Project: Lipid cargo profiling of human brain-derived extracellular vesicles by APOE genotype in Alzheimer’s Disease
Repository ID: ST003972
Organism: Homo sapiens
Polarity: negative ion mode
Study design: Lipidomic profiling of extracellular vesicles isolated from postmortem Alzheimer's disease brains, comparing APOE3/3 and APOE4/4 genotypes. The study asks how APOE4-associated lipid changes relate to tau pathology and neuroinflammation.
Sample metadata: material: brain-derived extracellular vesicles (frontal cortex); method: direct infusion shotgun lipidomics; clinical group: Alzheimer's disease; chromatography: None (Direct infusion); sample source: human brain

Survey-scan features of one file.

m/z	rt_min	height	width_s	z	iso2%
973.785	2.23	1.1e5	5	-	-
881.519	2.23	1.1e5	5	-	-
614.528	2.23	1.1e5	5	-	-
759.538	2.23	1.1e5	5	-	-
754.539	2.23	1.1e5	6	-	-
626.529	2.23	1.1e5	14	1	-
790.940	2.23	1.1e5	6	-	-
722.513	2.23	1.0e5	6	-	-
824.937	2.23	1.0e5	7	-	-
643.555	2.23	1.0e5	5	-	-
686.270	2.23	9.9e4	4	-	-
658.527	2.23	9.8e4	5	-	-
752.500	2.23	9.8e4	5	-	-
630.207	2.23	9.7e4	6	-	-
814.524	2.23	9.7e4	6	-	-
807.503	2.23	9.7e4	5	-	-
821.536	2.23	9.6e4	10	-	-
636.352	2.23	9.2e4	5	-	-
768.958	2.23	8.9e4	6	-	-
619.416	2.23	8.9e4	6	2	-
890.603	2.23	8.9e4	7	-	-
901.546	2.23	8.7e4	5	-	-
809.432	2.23	8.6e4	3	-	-
914.640	2.23	8.2e4	5	-	-
990.925	2.23	8.2e4	6	-	-
880.499	2.23	8.1e4	10	-	-
791.558	2.23	8.0e4	6	-	-
651.476	2.23	7.6e4	6	-	-
957.925	2.23	7.5e4	3	-	-
750.937	2.23	7.3e4	4	-	-
786.932	2.23	7.1e4	18	-	-
853.510	2.23	7.0e4	4	-	-
761.902	2.23	6.9e4	4	-	-
726.946	2.24	1.7e5	11	-	-
591.952	2.24	1.4e5	8	-	-
670.943	2.24	1.1e5	17	-	-
680.958	2.24	1.1e5	5	-	-
688.950	2.24	9.3e4	13	-	-
988.845	2.24	7.7e4	16	-	-
806.533	2.24	7.2e4	5	-	-
570.949	2.24	5.3e4	7	-	-
655.952	2.24	4.6e4	7	-	-
658.239	2.25	8.0e4	5	-	-
736.487	2.25	7.6e4	10	2	-
738.503	2.26	1.6e5	6	2	-
876.432	2.26	1.5e5	5	-	-
841.932	2.26	1.3e5	5	-	-
859.430	2.26	1.1e5	12	-	-
798.563	2.26	1.1e5	5	-	-
582.438	2.26	1.0e5	3	-	-
558.284	2.26	9.7e4	8	-	-
850.556	2.26	9.2e4	6	-	-
772.551	2.26	8.8e4	4	-	-
556.305	2.26	8.3e4	6	-	-
861.895	2.26	7.2e4	6	-	-
756.937	2.26	7.1e4	14	-	-
810.565	2.26	6.3e4	4	-	-
645.913	2.26	6.2e4	12	-	-
867.933	2.26	5.7e4	7	-	-
904.654	2.27	1.2e5	6	-	-
725.477	2.27	6.7e4	7	-	-
842.549	2.27	6.0e4	7	-	-
921.931	2.27	5.2e4	5	-	-
840.575	2.28	1.6e5	2	-	-
599.426	2.28	1.6e5	6	-	-
822.528	2.28	1.2e5	5	-	-
850.525	2.28	9.3e4	12	-	-
751.529	2.28	9.2e4	3	-	-
757.503	2.28	9.1e4	4	-	-
697.411	2.28	8.0e4	4	-	-
787.856	2.28	7.8e4	7	-	-
596.358	2.28	7.5e4	7	-	-
592.363	2.28	7.5e4	4	-	-
575.958	2.28	6.6e4	7	-	-
734.942	2.28	5.5e4	17	-	-
626.446	2.31	5.0e4	4	-	-
698.471	2.33	4.6e4	4	-	-
709.442	2.33	3.2e4	3	-	-
937.944	2.34	5.0e4	5	-	-
872.842	2.34	4.5e4	5	-	-
656.944	2.35	3.0e4	3	-	-
740.944	2.36	4.0e4	3	-	-
564.340	2.36	3.7e4	6	-	-
656.511	2.37	4.6e4	3	-	-
554.954	2.39	1.8e5	18	-	-
769.518	2.39	6.8e4	5	-	-
850.637	2.39	6.3e4	4	-	-
877.674	2.39	5.3e4	12	-	-
872.676	2.39	4.6e4	3	-	-
822.529	2.39	4.1e4	7	-	-
770.937	2.40	1.6e5	13	-	-
745.559	2.40	1.5e5	3	-	-
588.956	2.40	1.4e5	8	-	-
959.424	2.40	1.2e5	4	-	-
701.532	2.40	1.2e5	3	-	-
848.653	2.40	1.1e5	9	-	-
780.952	2.40	1.0e5	5	-	-
870.929	2.40	9.9e4	11	-	-
961.889	2.40	9.6e4	9	-	-
956.924	2.40	7.9e4	9	-	-
699.981	2.40	7.1e4	8	-	-
796.599	2.40	6.4e4	4	-	-
862.609	2.40	6.3e4	4	-	-
721.504	2.40	6.2e4	4	-	-
828.899	2.40	6.1e4	5	-	-
919.839	2.40	6.0e4	4	-	-
570.949	2.40	6.0e4	10	-	-
944.888	2.40	5.9e4	4	-	-
795.572	2.40	5.7e4	4	-	-
643.555	2.40	5.5e4	4	-	-
652.952	2.40	5.5e4	4	-	-
600.430	2.40	5.5e4	4	-	-
799.565	2.40	5.3e4	5	-	-
660.449	2.42	1.7e5	8	-	-
791.940	2.42	1.3e5	7	-	-
850.931	2.42	1.3e5	6	-	-
688.950	2.42	1.3e5	16	-	-
684.945	2.42	1.1e5	8	-	-
911.892	2.42	8.9e4	6	-	-
739.005	2.42	8.6e4	5	-	-
751.529	2.42	8.1e4	6	-	-
575.958	2.42	8.1e4	9	-	-
691.946	2.43	1.2e5	9	-	-
626.446	2.43	9.2e4	5	-	-
778.903	2.43	6.3e4	8	-	-
784.939	2.43	5.4e4	10	-	-
763.526	2.43	5.2e4	6	-	-
803.521	2.43	5.1e4	7	-	-
655.952	2.43	4.4e4	10	-	-
558.956	2.44	1.3e5	7	-	-
676.443	2.44	1.1e5	9	-	-
950.924	2.44	6.8e4	9	-	-
826.435	2.47	1.7e5	6	-	-
767.939	2.47	1.7e5	5	-	-
843.436	2.47	1.6e5	5	-	-
893.432	2.47	1.6e5	4	-	-
891.927	2.47	1.5e5	16	-	-
634.949	2.47	1.5e5	7	-	-
658.951	2.47	1.5e5	5	-	-
841.932	2.47	1.4e5	2	-	-
909.427	2.47	1.4e5	7	2	-
641.949	2.47	1.3e5	7	-	-
577.456	2.47	1.3e5	4	-	-
741.944	2.47	1.3e5	11	-	-
828.900	2.47	1.2e5	4	-	-
659.539	2.47	1.2e5	3	-	-
723.479	2.47	1.2e5	6	-	-
968.946	2.47	1.1e5	11	-	-
992.420	2.47	1.1e5	8	-	-
678.909	2.47	1.1e5	11	-	-
811.899	2.47	1.1e5	8	-	-
874.931	2.47	1.1e5	7	-	-
900.624	2.47	1.0e5	4	-	-
627.453	2.47	1.0e5	9	-	-
628.912	2.47	1.0e5	7	-	-
761.902	2.47	9.9e4	10	-	-
609.358	2.47	9.8e4	8	-	-
807.503	2.47	9.7e4	9	1	-
933.925	2.47	9.2e4	9	-	-
900.927	2.47	9.0e4	10	-	-
786.932	2.47	8.4e4	15	-	-
924.928	2.47	8.3e4	13	-	-
650.944	2.47	8.3e4	10	-	-
890.933	2.47	8.3e4	17	-	-
934.540	2.47	8.3e4	8	-	-
589.498	2.47	8.2e4	5	-	-
823.532	2.47	8.1e4	6	-	-
878.897	2.47	8.1e4	7	-	-
994.885	2.47	8.0e4	7	-	-
821.517	2.47	7.8e4	6	-	-
708.947	2.47	7.5e4	4	-	-
578.915	2.47	7.2e4	5	-	-
788.944	2.47	7.2e4	13	-	-
600.947	2.47	6.9e4	3	-	-
871.952	2.47	6.8e4	8	-	-
914.640	2.47	6.7e4	4	-	-
918.931	2.48	5.3e4	5	-	-
904.931	2.49	6.9e4	9	-	-
627.532	2.49	5.9e4	11	-	-
716.524	2.50	1.6e5	3	-	-
604.951	2.50	1.5e5	15	-	-
704.946	2.50	1.5e5	4	-	-
886.924	2.50	1.3e5	12	-	-
697.611	2.50	1.1e5	15	-	-
852.506	2.50	1.1e5	11	1	-
762.508	2.50	9.8e4	5	-	-
858.624	2.50	5.8e4	5	-	-
855.939	2.50	5.3e4	3	-	-
620.946	2.52	1.4e5	16	-	-
638.953	2.52	4.5e4	4	-	-
888.937	2.52	4.3e4	4	-	-
793.439	2.56	1.8e5	15	-	-
901.546	2.56	1.6e5	11	-	-
822.563	2.56	1.6e5	6	1	-
798.553	2.56	1.6e5	15	-	-
640.347	2.56	1.5e5	5	-	-
976.425	2.56	1.5e5	4	-	-
736.487	2.56	1.4e5	4	2	-
700.940	2.56	1.3e5	2	-	-
890.603	2.56	1.3e5	14	-	-
807.503	2.56	1.2e5	12	-	-
750.938	2.56	1.2e5	4	-	-
708.438	2.56	1.2e5	8	2	-
778.539	2.56	1.2e5	5	-	-
917.541	2.56	1.2e5	11	1	-
781.537	2.56	1.2e5	5	-	-
850.524	2.56	1.2e5	10	-	-
800.934	2.56	1.1e5	6	-	-
678.909	2.56	1.1e5	6	-	-
974.921	2.56	1.1e5	4	-	-
783.468	2.56	1.1e5	6	-	-
851.639	2.56	9.4e4	7	-	-
867.933	2.56	9.3e4	9	-	-
619.918	2.56	9.2e4	11	-	-
696.418	2.56	8.8e4	13	-	-
658.527	2.56	8.4e4	16	-	-
574.957	2.56	8.4e4	10	-	-
830.550	2.56	8.3e4	4	-	-
740.012	2.56	8.2e4	4	-	-
627.560	2.56	7.9e4	5	-	-
698.604	2.56	7.7e4	8	-	-
842.549	2.56	7.7e4	10	-	-
974.790	2.56	7.4e4	5	-	-
640.949	2.56	9.5e4	18	-	-
819.519	2.57	1.7e5	5	-	-
809.518	2.57	1.7e5	12	-	-
794.568	2.57	1.7e5	7	1	-
797.534	2.57	1.5e5	5	-	-
959.927	2.57	1.5e5	4	-	-
840.532	2.57	1.5e5	5	1	-
876.671	2.57	1.5e5	9	-	-
721.504	2.57	1.4e5	4	-	-
586.315	2.57	1.3e5	5	-	-
881.520	2.57	1.3e5	9	-	-
792.554	2.57	1.2e5	11	-	-
861.663	2.57	1.1e5	3	-	-
880.499	2.57	1.1e5	6	-	-
763.553	2.57	1.1e5	11	-	-
898.509	2.57	1.1e5	9	-	-
711.479	2.57	1.1e5	5	2	-
723.981	2.57	1.1e5	4	-	-
943.429	2.57	1.0e5	14	-	-
710.623	2.57	1.0e5	11	-	-
872.676	2.57	9.9e4	6	-	-
651.477	2.57	9.7e4	6	-	-
612.549	2.57	9.6e4	9	-	-
772.550	2.57	9.4e4	6	-	-
565.333	2.57	9.0e4	12	-	-
865.503	2.57	8.8e4	6	-	-
937.942	2.57	8.6e4	5	-	-
658.239	2.57	8.1e4	11	3	-
631.508	2.57	6.8e4	5	-	-
655.334	2.57	6.3e4	6	-	-
673.482	2.58	1.7e5	6	-	-
836.579	2.58	1.7e5	8	1	-
762.567	2.58	1.7e5	5	-	-
795.519	2.58	1.7e5	6	-	-
892.534	2.58	1.6e5	5	-	-
778.517	2.58	1.5e5	5	-	-
804.516	2.58	1.5e5	4	-	-
882.514	2.58	1.5e5	5	-	-
795.597	2.58	1.4e5	8	-	-
743.488	2.58	1.4e5	8	-	-
942.810	2.58	1.3e5	6	1	-
728.562	2.58	1.3e5	6	-	-
575.482	2.58	1.3e5	6	-	-
736.506	2.58	1.3e5	13	-	-
826.561	2.58	1.3e5	3	-	-
842.593	2.58	1.3e5	8	-	-
874.609	2.58	1.2e5	9	-	-
580.326	2.58	1.2e5	14	-	-
699.479	2.58	1.2e5	6	2	-
827.520	2.58	1.2e5	14	-	-
848.652	2.58	1.2e5	8	-	-
657.579	2.58	1.1e5	18	-	-
737.997	2.58	1.1e5	4	-	-
821.517	2.58	1.1e5	6	-	-
806.533	2.58	1.1e5	4	-	-
705.436	2.58	1.1e5	8	-	-
784.512	2.58	1.1e5	5	-	-
681.504	2.58	1.1e5	16	-	-
846.659	2.58	1.0e5	8	-	-
751.529	2.58	9.8e4	8	-	-
817.504	2.58	9.6e4	10	-	-
754.517	2.58	9.3e4	8	-	-
902.936	2.58	9.1e4	20	-	-
725.477	2.58	8.9e4	14	-	-
862.609	2.58	8.8e4	6	-	-
914.640	2.58	8.7e4	6	-	-
724.947	2.58	8.5e4	5	-	-
686.270	2.58	8.4e4	13	-	-
719.488	2.58	8.2e4	11	-	-
770.506	2.58	7.9e4	5	-	-
641.353	2.58	7.7e4	9	-	-
653.492	2.58	7.3e4	11	-	-
596.357	2.58	7.1e4	4	-	-
594.380	2.59	7.5e4	11	-	-
628.912	2.59	6.6e4	6	-	-
637.300	2.59	5.1e4	5	-	-
875.659	2.61	1.7e5	10	-	-
902.607	2.61	1.5e5	10	-	-
777.565	2.61	1.2e5	10	-	-
856.537	2.61	1.1e5	5	-	-
654.560	2.61	1.0e5	6	-	-
877.629	2.61	9.3e4	17	-	-
826.490	2.61	8.4e4	5	-	-
893.538	2.61	8.0e4	6	-	-
722.514	2.61	7.8e4	9	-	-
849.662	2.61	7.3e4	9	-	-
820.951	2.61	5.8e4	5	-	-
870.930	2.63	5.0e4	6	-	-
840.574	2.65	1.6e5	5	-	-
636.352	2.65	1.1e5	6	-	-
960.937	2.65	1.1e5	26	-	-
739.004	2.65	1.0e5	6	-	-
806.533	2.65	8.8e4	10	-	-
877.674	2.65	7.9e4	9	-	-
817.935	2.65	7.9e4	4	-	-
791.941	2.65	7.6e4	6	-	-
756.938	2.65	7.5e4	5	-	-
641.949	2.65	7.5e4	6	-	-
592.363	2.65	7.4e4	6	-	-
778.903	2.65	7.3e4	3	-	-
835.568	2.65	7.1e4	6	-	-
811.899	2.65	6.7e4	3	-	-
780.516	2.65	6.5e4	6	-	-
956.924	2.65	6.3e4	2	-	-
603.477	2.65	6.1e4	21	-	-
834.951	2.65	6.0e4	4	-	-
660.955	2.66	7.8e4	7	-	-
698.471	2.66	7.4e4	13	-	-
791.557	2.66	5.0e4	8	-	-
601.953	2.66	4.4e4	5	-	-
558.333	2.69	1.7e5	6	-	-
737.494	2.69	1.7e5	3	-	-
728.012	2.69	1.7e5	5	-	-
840.575	2.69	1.7e5	5	-	-
904.654	2.69	1.7e5	3	-	-
693.445	2.69	1.7e5	2	-	-
723.479	2.69	1.6e5	2	-	-
619.416	2.69	1.4e5	11	-	-
821.632	2.69	1.1e5	10	-	-
900.624	2.69	1.1e5	5	-	-
936.843	2.69	9.9e4	5	-	-
627.476	2.69	9.9e4	3	-	-
787.856	2.69	9.8e4	8	-	-
715.004	2.69	8.7e4	6	-	-
723.498	2.69	8.6e4	4	-	-
930.636	2.69	8.6e4	5	-	-
949.530	2.69	8.5e4	7	-	-
844.534	2.69	8.4e4	5	-	-
796.600	2.69	8.4e4	13	-	-
810.564	2.69	8.0e4	4	-	-
749.532	2.69	7.8e4	4	-	-
799.550	2.69	7.2e4	3	-	-
793.559	2.69	7.2e4	6	-	-
866.520	2.69	6.8e4	6	-	-
697.411	2.69	6.8e4	18	-	-
890.933	2.69	6.6e4	6	-	-
564.340	2.69	6.5e4	13	-	-
793.504	2.69	6.4e4	6	-	-
674.485	2.69	6.4e4	9	-	-
575.958	2.69	6.2e4	5	-	-
557.321	2.69	6.0e4	12	-	-
826.559	2.69	5.9e4	3	-	-
891.607	2.69	5.9e4	5	-	-
971.945	2.69	4.1e4	7	-	-
660.554	2.72	4.2e4	4	-	-
818.583	2.72	4.0e4	4	-	-
703.507	2.72	3.5e4	4	-	-
767.938	2.73	3.7e4	4	-	-
842.549	2.73	3.7e4	4	-	-
694.957	2.73	3.5e4	4	-	-
669.579	2.76	4.9e4	5	-	-
943.429	2.76	4.1e4	6	-	-
710.471	2.77	5.2e4	4	-	-
726.440	2.77	4.4e4	3	-	-
708.937	2.79	3.7e4	5	-	-
876.431	2.80	6.6e4	7	-	-
741.943	2.80	5.8e4	7	-	-
834.950	2.80	5.5e4	16	-	-
630.551	2.80	5.3e4	8	-	-
656.511	2.80	5.1e4	13	-	-
856.536	2.80	5.1e4	6	-	-
552.273	2.80	4.9e4	16	-	-
875.613	2.80	4.7e4	4	-	-
729.564	2.80	4.6e4	7	-	-
630.207	2.80	4.6e4	3	-	-
655.334	2.80	4.4e4	7	-	-
680.957	2.80	3.8e4	7	-	-
912.569	2.80	3.5e4	5	-	-
699.981	2.81	5.8e4	14	-	-
574.497	2.81	4.3e4	7	-	-
848.652	2.82	9.9e4	12	1	-
602.529	2.82	8.6e4	16	1	-
828.513	2.82	5.5e4	3	-	-
826.559	2.82	4.8e4	4	-	-
597.429	2.83	5.8e4	3	-	-
769.571	2.83	5.2e4	3	-	-
903.609	2.83	5.1e4	9	-	-
